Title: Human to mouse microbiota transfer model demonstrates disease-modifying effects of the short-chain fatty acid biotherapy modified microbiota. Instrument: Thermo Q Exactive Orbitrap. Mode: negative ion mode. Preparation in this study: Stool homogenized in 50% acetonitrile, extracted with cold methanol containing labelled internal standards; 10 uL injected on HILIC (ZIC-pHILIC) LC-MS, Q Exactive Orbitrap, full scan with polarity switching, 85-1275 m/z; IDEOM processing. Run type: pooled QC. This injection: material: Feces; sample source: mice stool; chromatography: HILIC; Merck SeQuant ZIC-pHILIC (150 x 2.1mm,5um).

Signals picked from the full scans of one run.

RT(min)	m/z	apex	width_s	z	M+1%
15.66	99.009	7.6e5	18	-	-
15.66	207.016	6.8e5	14	-	-
15.66	329.147	3.7e5	15	-	-
15.66	303.119	3.0e5	32	-	-
15.66	279.107	2.7e5	15	-	-
15.68	139.001	4.2e5	15	-	-
15.70	167.035	2.2e6	16	1	10
15.70	203.067	1.1e6	35	1	11
15.70	432.174	1.0e6	27	-	-
15.70	295.085	4.9e5	17	-	-
15.70	229.083	4.1e5	15	-	-
15.70	361.125	3.9e5	23	-	-
15.71	358.161	1.9e6	19	-	-
15.71	443.178	1.5e6	25	1	23
15.71	346.055	1.4e6	16	-	-
15.71	295.067	5.9e5	16	-	-
15.73	260.125	6.4e5	16	-	-
15.73	222.077	3.7e5	17	-	-
15.73	284.089	3.3e5	12	-	-
15.74	132.066	1.5e6	16	-	-
15.74	117.010	6.6e5	16	-	-
15.74	210.052	5.7e5	15	-	-
15.74	330.095	3.4e5	18	-	-
15.74	404.130	3.0e5	12	-	-
15.76	129.019	2.0e6	19	-	-
15.76	251.056	7.3e5	16	-	-
15.76	322.114	6.9e5	18	-	-
15.76	260.040	3.0e5	13	-	-
15.77	259.082	5.2e5	36	-	-
15.77	343.087	3.9e5	17	-	-
15.77	359.165	3.4e5	14	-	-
15.79	162.077	1.5e6	15	-	-
15.79	154.051	9.7e5	16	-	-
15.79	111.009	9.6e5	14	-	-
15.79	163.040	5.7e5	16	-	-
15.79	389.124	4.9e5	22	-	-
15.79	134.047	4.7e5	21	-	-
15.79	154.998	4.6e5	14	-	-
15.79	181.050	4.1e5	16	-	-
15.79	473.150	3.8e5	52	-	-
15.79	106.981	3.1e5	14	-	-
15.79	260.023	2.9e5	18	-	-
15.80	305.088	2.9e6	17	-	-
15.80	405.114	2.6e6	17	-	-
15.80	313.140	1.3e6	28	1	19
15.80	223.028	7.8e5	16	-	-
15.80	365.099	4.6e5	16	-	-
15.80	204.981	4.5e5	61	-	-
15.80	471.084	3.5e5	17	-	-
15.80	460.204	2.8e5	16	-	-
15.82	301.103	6.6e5	27	-	-
15.83	296.088	1.5e6	24	1	12
15.83	233.077	1.1e6	30	1	10
15.83	369.166	5.1e5	15	1	37
15.85	266.088	5.5e5	17	-	-
15.85	406.118	4.9e5	16	-	-
15.85	306.092	3.6e5	14	-	-
15.85	328.016	3.3e5	15	-	-
15.85	314.087	2.7e5	23	-	-
15.86	232.046	8.8e5	17	-	-
15.86	367.087	6.5e5	44	1	22
15.86	321.131	5.2e5	28	-	-
15.86	209.012	3.9e5	16	-	-
15.86	205.035	3.7e5	56	-	-
15.88	315.131	1.6e6	17	1	17
15.88	286.068	1.3e6	13	-	-
15.88	196.070	7.4e5	12	-	-
15.89	230.067	7.1e5	18	-	-
15.89	241.002	7.0e5	19	-	-
15.89	300.071	3.0e5	18	-	-
15.91	337.077	3.5e5	18	-	-
15.91	299.099	2.8e5	20	-	-
15.92	104.035	2.9e6	15	1	4
15.92	357.104	8.7e5	39	1	16
15.92	363.091	5.0e5	40	-	-
15.92	390.115	3.3e5	18	-	-
15.94	639.108	4.7e5	14	-	-
15.94	166.014	4.4e5	16	-	-
15.95	271.104	7.0e5	18	-	-
15.95	315.070	4.0e5	19	-	-
15.95	228.063	2.8e5	30	-	-
15.95	108.042	2.7e5	14	-	-
15.97	218.013	1.4e6	15	1	9
15.97	181.014	6.9e5	18	-	-
15.99	263.077	4.4e5	19	-	-
15.99	446.188	3.5e5	25	-	-
15.99	201.051	2.8e5	29	-	-
16.02	195.030	3.9e5	16	-	-
16.02	259.141	3.1e5	33	-	-
16.05	160.025	7.7e5	18	-	-
16.05	282.064	5.9e5	29	1	24
16.06	265.056	1.1e6	16	-	-
16.06	305.081	1.1e6	11	-	-
16.06	322.044	3.5e5	14	-	-
16.08	228.171	5.1e5	20	-	-
16.08	217.035	5.0e5	32	-	-
16.09	255.051	5.2e5	25	-	-
16.09	231.135	3.1e5	16	-	-
16.11	216.135	1.0e6	18	1	10
16.11	116.017	3.8e5	17	-	-
